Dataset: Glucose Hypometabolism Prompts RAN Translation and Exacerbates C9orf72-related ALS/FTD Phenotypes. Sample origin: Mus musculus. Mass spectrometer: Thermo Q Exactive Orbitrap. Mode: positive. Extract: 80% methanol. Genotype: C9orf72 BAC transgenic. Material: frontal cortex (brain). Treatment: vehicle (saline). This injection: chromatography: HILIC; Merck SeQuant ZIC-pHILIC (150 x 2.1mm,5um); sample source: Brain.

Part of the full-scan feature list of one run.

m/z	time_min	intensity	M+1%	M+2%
275.074	5.86	2.9e4	-	-
83.063	5.86	2.7e4	-	-
343.043	5.86	1.9e4	-	-
289.039	5.88	2.6e5	10	-
210.079	5.88	5.9e4	-	-
305.013	5.88	4.7e4	-	-
323.137	5.88	4.6e4	-	-
349.060	5.88	3.4e4	-	-
204.122	5.88	2.9e4	-	-
145.122	5.88	1.7e4	-	-
146.980	5.90	1.6e5	-	-
172.096	5.90	2.5e4	-	-
127.061	5.90	2.3e4	-	-
158.081	5.90	2.2e4	-	-
258.093	5.90	1.8e4	-	-
268.131	5.92	1.4e5	-	-
196.107	5.92	1.2e5	13	-
247.110	5.92	9.9e4	-	-
479.190	5.92	9.2e4	18	-
190.107	5.92	5.7e4	-	-
325.016	5.92	3.9e4	-	-
533.109	5.92	3.7e4	-	-
113.034	5.92	3.7e4	-	-
477.174	5.92	3.7e4	-	-
371.031	5.92	3.5e4	-	-
555.090	5.92	3.4e4	-	-
232.061	5.92	3.2e4	-	-
226.081	5.92	2.4e4	-	-
175.118	5.92	2.3e4	-	-
351.040	5.92	2.3e4	-	-
219.174	5.92	2.3e4	-	-
242.151	5.92	2.3e4	-	-
184.107	5.92	2.0e4	-	-
327.066	5.92	1.9e4	-	-
313.175	5.92	1.9e4	-	-
106.050	5.92	1.9e4	-	-
771.158	5.92	1.8e4	-	-
478.144	5.92	1.7e4	-	-
250.050	5.94	1.3e5	-	-
270.147	5.94	1.2e5	13	-
384.070	5.94	5.0e4	-	-
340.135	5.94	3.8e4	-	-
255.133	5.94	3.4e4	-	-
153.138	5.94	3.2e4	-	-
405.198	5.94	2.9e4	-	-
310.175	5.94	2.8e4	-	-
245.076	5.94	2.5e4	-	-
147.076	5.94	2.4e4	-	-
357.211	5.94	2.2e4	-	-
164.070	5.94	1.9e4	-	-
165.065	5.94	1.9e4	-	-
406.051	5.94	1.8e4	-	-
83.057	5.97	2.9e4	-	-
190.179	5.97	2.7e4	-	-
231.133	5.97	2.1e4	-	-
212.083	5.97	1.7e4	-	-
368.136	5.99	8.9e4	-	-
268.088	5.99	4.8e4	-	-
174.112	5.99	3.8e4	-	-
268.091	5.99	3.7e4	-	-
298.113	5.99	3.2e4	-	-
143.117	5.99	3.1e4	-	-
132.076	5.99	3.0e4	-	-
100.039	5.99	2.8e4	-	-
373.021	5.99	1.9e4	-	-
193.133	5.99	1.7e4	-	-
219.133	6.01	5.3e4	-	-
157.097	6.01	3.9e4	-	-
269.148	6.01	2.4e4	-	-
134.117	6.01	2.3e4	-	-
162.054	6.01	1.9e4	-	-
183.112	6.01	1.7e4	-	-
441.268	6.01	1.6e4	-	-
242.230	6.01	1.5e4	-	-
215.138	6.03	1.6e5	-	-
189.123	6.03	1.6e5	-	-
322.105	6.03	3.9e4	-	-
334.142	6.03	3.2e4	-	-
170.081	6.03	2.5e4	-	-
138.042	6.05	2.6e5	-	-
215.069	6.05	1.5e5	18	-
80.049	6.05	8.0e4	-	-
103.086	6.05	7.1e4	-	-
189.073	6.05	6.3e4	-	-
315.101	6.05	4.7e4	-	-
214.073	6.05	4.2e4	-	-
251.107	6.05	3.1e4	-	-
231.043	6.05	2.7e4	-	-
243.169	6.05	2.1e4	-	-
367.139	6.05	2.0e4	-	-
350.176	6.05	1.9e4	-	-
127.111	6.05	1.8e4	-	-
106.971	6.05	1.8e4	-	-
319.042	6.05	1.7e4	-	-
373.320	6.05	1.6e4	-	-
469.173	6.05	1.5e4	-	-
137.038	6.08	2.1e5	-	-
121.039	6.08	1.9e5	-	-
309.150	6.08	1.7e5	-	-
314.086	6.08	1.2e5	-	-
232.048	6.08	7.9e4	-	-
414.119	6.08	5.2e4	-	-
269.160	6.08	4.7e4	-	-
142.086	6.08	4.3e4	-	-
413.123	6.08	4.1e4	-	-
239.138	6.08	4.0e4	-	-
200.127	6.08	3.6e4	-	-
89.071	6.08	3.6e4	-	-
293.120	6.08	3.5e4	-	-
410.179	6.08	3.2e4	-	-
237.051	6.08	3.0e4	-	-
213.159	6.08	3.0e4	-	-
119.060	6.08	2.6e4	-	-
611.182	6.08	2.4e4	-	-
392.286	6.08	2.4e4	-	-
166.054	6.08	2.4e4	-	-
308.153	6.08	2.0e4	-	-
240.108	6.10	2.6e5	9	-
404.141	6.10	1.2e5	19	-
137.037	6.10	7.1e4	-	-
132.065	6.10	7.1e4	-	-
313.090	6.10	6.2e4	-	-
351.173	6.10	4.2e4	-	-
146.081	6.10	3.8e4	-	-
137.033	6.10	3.6e4	-	-
193.100	6.10	3.5e4	-	-
175.044	6.10	3.1e4	-	-
191.022	6.10	2.6e4	-	-
134.071	6.10	2.5e4	-	-
318.968	6.10	2.2e4	-	-
393.296	6.10	2.1e4	-	-
106.086	6.10	1.9e4	-	-
88.075	6.12	1.8e5	-	-
276.179	6.12	1.4e5	16	-
210.113	6.12	1.2e5	-	-
231.169	6.12	6.1e4	-	-
146.153	6.12	3.5e4	-	-
193.087	6.12	3.1e4	-	-
209.117	6.12	3.1e4	-	-
211.126	6.12	2.8e4	-	-
161.070	6.12	2.7e4	-	-
230.230	6.12	2.4e4	-	-
115.050	6.12	2.4e4	-	-
758.217	6.12	2.3e4	-	-
152.047	6.12	1.9e4	-	-
179.994	6.12	1.8e4	-	-
210.148	6.14	2.6e5	13	-
164.106	6.14	1.1e5	-	-
176.164	6.14	4.3e4	-	-
307.150	6.14	4.0e4	-	-
286.175	6.14	3.5e4	-	-
127.060	6.14	2.0e4	-	-
182.103	6.14	1.9e4	-	-
154.072	6.16	2.9e5	-	-
160.024	6.16	1.8e5	-	-
167.081	6.16	8.0e4	-	-
210.134	6.16	5.2e4	-	-
175.998	6.16	5.0e4	-	-
119.035	6.16	4.6e4	-	-
174.091	6.16	4.3e4	-	-
272.099	6.16	4.2e4	-	-
126.102	6.16	3.0e4	-	-
176.127	6.16	2.8e4	-	-
224.113	6.16	2.8e4	-	-
214.144	6.16	2.7e4	-	-
274.080	6.16	2.6e4	-	-
260.159	6.16	2.3e4	-	-
225.195	6.16	2.2e4	-	-
208.132	6.18	9.1e4	-	-
202.991	6.18	8.4e4	-	-
296.062	6.18	7.7e4	-	-
201.051	6.18	7.1e4	-	-
160.061	6.18	5.6e4	-	-
252.144	6.18	4.8e4	-	-
295.081	6.18	3.2e4	-	-
244.132	6.18	2.3e4	-	-
145.122	6.18	1.8e4	-	-
214.098	6.18	1.6e4	-	-
159.021	6.20	7.3e4	-	-
231.083	6.20	3.9e4	-	-
209.101	6.20	2.7e4	-	-
260.062	6.20	2.1e4	-	-
238.143	6.20	1.8e4	-	-
200.063	6.20	1.8e4	-	-
222.035	6.22	1.2e5	-	-
99.055	6.22	1.1e5	-	-
317.047	6.22	1.0e5	-	-
159.022	6.22	9.4e4	-	-
276.039	6.22	9.1e4	-	-
339.029	6.22	6.8e4	-	-
134.060	6.22	2.9e4	-	-
235.013	6.22	2.4e4	-	-
392.096	6.22	2.3e4	-	-
175.009	6.22	2.0e4	-	-
102.066	6.25	1.8e5	-	-
180.101	6.25	9.8e4	-	-
196.983	6.25	9.7e4	-	-
371.051	6.25	7.5e4	-	-
137.058	6.25	4.3e4	-	-
317.016	6.25	4.1e4	-	-
393.032	6.25	3.0e4	-	-
76.039	6.25	2.6e4	-	-
370.114	6.25	2.3e4	-	-
206.139	6.25	2.1e4	-	-
355.073	6.25	2.0e4	-	-
453.085	6.25	1.9e4	-	-
538.160	6.25	1.7e4	-	-
79.029	6.27	1.5e5	-	-
127.122	6.27	1.1e5	-	-
222.148	6.27	6.0e4	-	-
137.065	6.27	5.0e4	-	-
137.028	6.27	3.1e4	-	-
154.049	6.27	2.0e4	-	-
611.181	6.27	1.9e4	-	-
298.021	6.27	1.9e4	-	-
137.024	6.27	1.8e4	-	-
438.377	6.27	1.6e4	-	-
279.067	6.29	5.1e4	-	-
157.133	6.29	3.3e4	-	-
142.049	6.29	2.1e4	-	-
80.037	6.29	1.6e4	-	-
195.149	6.29	1.5e4	-	-
186.091	6.31	5.9e4	-	-
178.086	6.31	3.4e4	-	-
218.965	6.31	2.7e4	-	-
123.099	6.33	3.3e4	-	-
187.180	6.33	2.5e4	-	-
240.133	6.33	2.1e4	-	-
392.286	6.33	1.9e4	-	-
200.033	6.35	2.6e5	6	-
121.072	6.35	1.7e5	-	-
165.102	6.35	8.7e4	-	-
203.062	6.35	7.4e4	17	-
225.082	6.35	6.6e4	-	-
185.107	6.35	4.0e4	-	-
250.079	6.35	2.4e4	-	-
163.139	6.35	2.3e4	-	-
241.060	6.38	2.0e5	9	-
184.056	6.38	1.0e5	-	-
219.039	6.38	6.2e4	-	-
244.088	6.38	5.4e4	-	-
280.128	6.38	2.1e4	-	-
112.050	6.40	1.5e5	-	-
228.097	6.40	7.5e4	-	-
260.066	6.40	4.7e4	-	-
181.038	6.40	2.3e4	-	-
106.050	6.40	1.7e4	-	-
225.032	6.42	3.3e4	-	-
224.000	6.42	1.6e4	-	-
286.150	6.44	3.2e4	-	-
86.023	6.44	2.1e4	-	-
199.000	6.44	1.8e4	-	-
162.054	6.44	1.5e4	-	-
149.107	6.47	7.4e4	-	-
241.010	6.47	2.7e4	-	-
209.137	6.47	1.7e4	-	-
321.912	6.47	1.6e4	-	-
444.893	6.47	1.6e4	-	-
186.167	6.47	1.6e4	-	-
139.097	6.49	2.0e5	8	-
202.154	6.49	1.2e5	-	-
217.103	6.49	4.8e4	-	-
174.112	6.49	4.0e4	-	-
83.063	6.49	2.3e4	-	-
83.058	6.49	2.1e4	-	-
98.071	6.49	1.8e4	-	-
306.110	6.49	1.7e4	-	-
168.945	6.49	1.7e4	-	-
120.101	6.51	1.3e5	-	-
111.091	6.51	2.6e4	-	-
240.065	6.51	2.4e4	-	-
192.101	6.51	1.8e4	-	-
189.123	6.53	6.5e4	-	-
244.111	6.53	5.7e4	-	-
166.076	6.53	4.0e4	-	-
173.078	6.53	3.5e4	-	-
109.076	6.53	3.2e4	-	-
202.085	6.53	1.9e4	-	-
354.283	6.53	1.9e4	-	-
256.096	6.53	1.6e4	-	-
243.169	6.56	2.4e5	14	-
270.147	6.56	6.3e4	-	-
169.060	6.56	4.4e4	-	-
139.086	6.56	4.3e4	-	-
128.081	6.56	2.8e4	-	-
265.176	6.56	2.7e4	-	-
158.081	6.56	2.5e4	-	-
127.061	6.56	2.1e4	-	-
231.133	6.56	1.8e4	-	-
141.091	6.56	1.5e4	-	-
210.049	6.58	2.8e5	10	-
118.065	6.58	1.4e5	-	-
144.080	6.58	1.3e5	15	-
401.249	6.58	9.1e4	20	-
190.085	6.58	8.0e4	-	-
302.123	6.58	6.9e4	-	-
149.059	6.58	6.5e4	-	-
103.054	6.58	5.7e4	-	-
292.052	6.58	4.6e4	-	-
226.023	6.58	4.4e4	-	-
131.049	6.58	3.8e4	-	-
230.093	6.58	3.4e4	-	-
131.117	6.58	3.1e4	-	-
94.065	6.58	2.9e4	-	-
286.035	6.58	2.8e4	-	-
368.037	6.58	2.8e4	-	-
240.158	6.58	2.4e4	-	-
245.149	6.58	2.2e4	-	-
107.049	6.58	2.2e4	-	-
164.091	6.58	2.2e4	-	-
232.169	6.58	2.0e4	-	-
316.079	6.58	2.0e4	-	-
391.092	6.58	2.0e4	-	-
161.107	6.58	2.0e4	-	-
126.074	6.58	1.9e4	-	-
158.012	6.58	1.9e4	-	-
310.175	6.58	1.8e4	-	-
286.085	6.58	1.7e4	-	-
377.227	6.58	1.6e4	-	-
264.053	6.60	3.3e4	-	-
397.109	6.60	2.8e4	-	-
140.081	6.60	2.8e4	-	-
289.102	6.60	2.7e4	-	-
167.117	6.60	2.4e4	-	-
305.079	6.60	2.3e4	-	-
75.100	6.60	2.1e4	-	-
242.052	6.60	2.1e4	-	-
198.139	6.60	2.0e4	-	-
156.065	6.60	1.9e4	-	-
311.084	6.60	1.9e4	-	-
134.081	6.60	1.6e4	-	-
166.093	6.62	1.0e5	-	-
327.061	6.62	4.4e4	-	-
167.083	6.62	4.3e4	-	-
106.045	6.62	4.1e4	-	-
222.129	6.62	3.5e4	-	-
162.008	6.62	2.7e4	-	-
178.035	6.62	2.6e4	-	-
187.107	6.62	2.5e4	-	-
304.007	6.62	2.4e4	-	-
172.075	6.62	2.3e4	-	-
332.044	6.62	2.2e4	-	-
224.087	6.62	2.1e4	-	-
121.076	6.62	2.0e4	-	-
142.097	6.62	2.0e4	-	-
205.120	6.64	2.9e5	-	-
181.162	6.64	9.3e4	-	-
151.144	6.64	8.8e4	-	-
146.018	6.64	5.9e4	-	-
207.077	6.64	4.7e4	-	-
179.994	6.64	3.2e4	-	-
247.003	6.64	2.7e4	-	-
128.953	6.66	1.7e5	-	-
212.102	6.66	4.2e4	-	-
176.106	6.68	1.6e5	-	-
113.107	6.68	4.8e4	-	-
104.107	6.68	4.7e4	-	-
228.231	6.68	4.7e4	-	-
185.091	6.68	3.9e4	-	-
133.076	6.68	2.2e4	-	-
79.989	6.71	5.7e4	-	-
144.927	6.71	5.3e4	-	-
304.174	6.71	4.8e4	-	-
206.027	6.71	4.1e4	-	-
102.091	6.73	1.4e5	-	-
167.081	6.73	6.0e4	-	-
208.990	6.73	5.6e4	-	-
85.028	6.75	2.9e5	-	-
106.086	6.75	1.1e5	-	-
293.077	6.75	9.4e4	-	-
154.086	6.75	8.2e4	-	-
407.237	6.75	7.9e4	-	-
150.091	6.75	6.0e4	-	-
277.100	6.75	4.7e4	-	-
159.099	6.75	1.7e4	-	-
334.053	6.75	1.6e4	-	-
271.095	6.77	6.9e4	-	-
204.141	6.79	1.8e5	-	-
174.148	6.79	5.5e4	-	-
176.065	6.81	1.7e5	-	-
204.092	6.81	1.1e5	-	-
112.075	6.81	7.8e4	-	-
186.185	6.81	7.2e4	-	-
204.080	6.81	6.6e4	-	-
322.909	6.81	5.4e4	-	-
204.042	6.81	4.9e4	-	-
127.072	6.81	4.7e4	-	-
255.118	6.81	4.1e4	-	-
178.035	6.81	2.0e4	-	-
167.117	6.81	1.7e4	-	-
146.117	6.81	1.7e4	-	-
102.091	6.83	1.8e5	-	-
228.231	6.83	4.7e4	-	-
127.122	6.83	3.0e4	-	-
160.096	6.85	1.3e5	-	-
88.112	6.85	1.0e5	-	-
120.055	6.85	7.0e4	-	-
230.230	6.85	3.5e4	-	-
108.080	6.87	1.4e5	-	-
186.112	6.87	9.7e4	-	-
